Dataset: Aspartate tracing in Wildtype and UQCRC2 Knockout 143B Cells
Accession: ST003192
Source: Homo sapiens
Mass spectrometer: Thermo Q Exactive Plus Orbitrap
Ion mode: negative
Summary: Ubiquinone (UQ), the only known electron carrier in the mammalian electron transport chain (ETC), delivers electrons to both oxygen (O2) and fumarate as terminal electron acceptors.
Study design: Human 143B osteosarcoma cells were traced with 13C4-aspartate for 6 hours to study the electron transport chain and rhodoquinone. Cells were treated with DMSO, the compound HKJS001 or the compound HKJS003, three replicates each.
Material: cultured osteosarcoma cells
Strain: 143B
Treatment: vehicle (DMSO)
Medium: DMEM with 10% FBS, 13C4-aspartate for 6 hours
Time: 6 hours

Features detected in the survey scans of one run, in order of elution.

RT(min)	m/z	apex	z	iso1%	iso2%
8.03	295.055	7.9e4	-	-	-
8.03	665.092	2.7e4	-	-	-
8.03	330.002	2.4e4	-	-	-
8.03	330.165	2.4e4	-	-	-
8.03	429.218	2.2e4	-	-	-
8.05	293.175	1.3e5	-	-	-
8.05	245.114	9.7e4	1	21	-
8.05	417.179	7.7e4	-	-	-
8.05	149.044	5.1e4	-	-	-
8.05	232.093	4.9e4	-	-	-
8.05	202.082	4.7e4	-	-	-
8.05	364.118	4.7e4	-	-	-
8.05	297.052	4.0e4	-	-	-
8.05	248.071	3.8e4	-	-	-
8.05	226.108	3.6e4	-	-	-
8.05	471.073	3.0e4	-	-	-
8.05	147.029	3.0e4	-	-	-
8.05	347.103	2.9e4	-	-	-
8.05	83.049	2.8e4	-	-	-
8.05	236.799	2.8e4	-	-	-
8.05	222.024	2.3e4	-	-	-
8.05	552.157	2.7e4	-	-	-
8.07	664.117	1.3e5	1	26	-
8.07	428.214	9.2e4	-	-	-
8.07	170.045	5.8e4	-	-	-
8.07	187.060	4.5e4	-	-	-
8.07	234.802	3.1e4	-	-	-
8.07	329.124	3.0e4	-	-	-
8.07	469.076	3.0e4	-	-	-
8.07	108.020	2.8e4	-	-	-
8.07	242.103	2.7e4	-	-	-
8.07	625.104	2.2e4	-	-	-
8.09	607.134	1.5e5	1	22	-
8.09	175.071	6.1e4	-	-	-
8.09	866.234	3.7e4	-	-	-
8.09	268.076	3.2e4	-	-	-
8.09	188.067	2.9e4	-	-	-
8.09	201.076	2.8e4	-	-	-
8.09	728.176	2.6e4	-	-	-
8.10	226.048	1.8e5	1	6	-
8.10	419.176	2.8e4	-	-	-
8.12	247.920	2.0e5	-	-	-
8.12	152.995	1.7e5	-	-	-
8.12	288.120	1.7e5	1	17	-
8.12	176.055	1.1e5	-	-	-
8.12	158.045	7.8e4	-	-	-
8.12	332.998	7.7e4	-	-	-
8.12	306.100	7.6e4	-	-	-
8.12	119.034	6.0e4	-	-	-
8.12	242.090	6.0e4	-	-	-
8.12	177.859	5.8e4	-	-	-
8.12	125.000	5.1e4	-	-	-
8.12	213.072	4.6e4	-	-	-
8.12	864.236	4.3e4	-	-	-
8.12	352.027	3.9e4	-	-	-
8.12	146.045	3.3e4	-	-	-
8.12	167.010	3.0e4	-	-	-
8.12	244.098	2.7e4	1	22	31
8.12	317.111	2.4e4	-	-	-
8.12	302.101	8.8e4	1	11	-
8.12	428.109	3.5e4	-	-	-
8.14	806.278	2.0e5	1	24	37
8.14	209.947	1.5e5	-	-	-
8.14	107.035	1.4e5	-	-	-
8.14	298.114	1.1e5	-	-	-
8.14	245.094	1.1e5	1	8	-
8.14	609.131	9.5e4	-	-	-
8.14	180.858	9.5e4	-	-	-
8.14	375.153	8.0e4	-	-	-
8.14	181.026	7.7e4	-	-	-
8.14	83.024	6.8e4	-	-	-
8.14	215.043	5.7e4	-	-	-
8.14	338.019	5.1e4	-	-	-
8.14	99.924	5.0e4	-	-	-
8.14	119.047	4.9e4	-	-	-
8.14	182.860	4.1e4	-	-	-
8.14	259.105	4.1e4	-	-	-
8.14	243.077	4.0e4	-	-	-
8.14	131.045	4.0e4	-	-	-
8.14	114.018	3.8e4	-	-	-
8.14	726.179	3.3e4	-	-	-
8.14	118.906	3.0e4	-	-	-
8.14	241.071	2.9e4	-	-	-
8.14	228.064	2.7e4	-	-	-
8.14	124.893	2.6e4	-	-	-
8.14	177.993	2.4e4	-	-	-
8.15	319.091	3.8e4	-	-	-
8.15	331.072	2.7e4	-	-	-
8.17	211.083	1.6e5	-	-	-
8.17	194.048	7.3e4	-	-	-
8.17	174.860	5.9e4	-	-	-
8.17	176.858	5.1e4	-	-	-
8.17	143.034	5.0e4	-	-	-
8.17	198.024	4.8e4	-	-	-
8.17	100.039	2.5e4	-	-	-
8.19	249.916	9.3e4	-	-	-
8.19	211.942	7.6e4	-	-	-
8.19	215.021	7.0e4	-	-	-
8.19	350.030	5.3e4	-	-	-
8.19	179.859	4.5e4	-	-	-
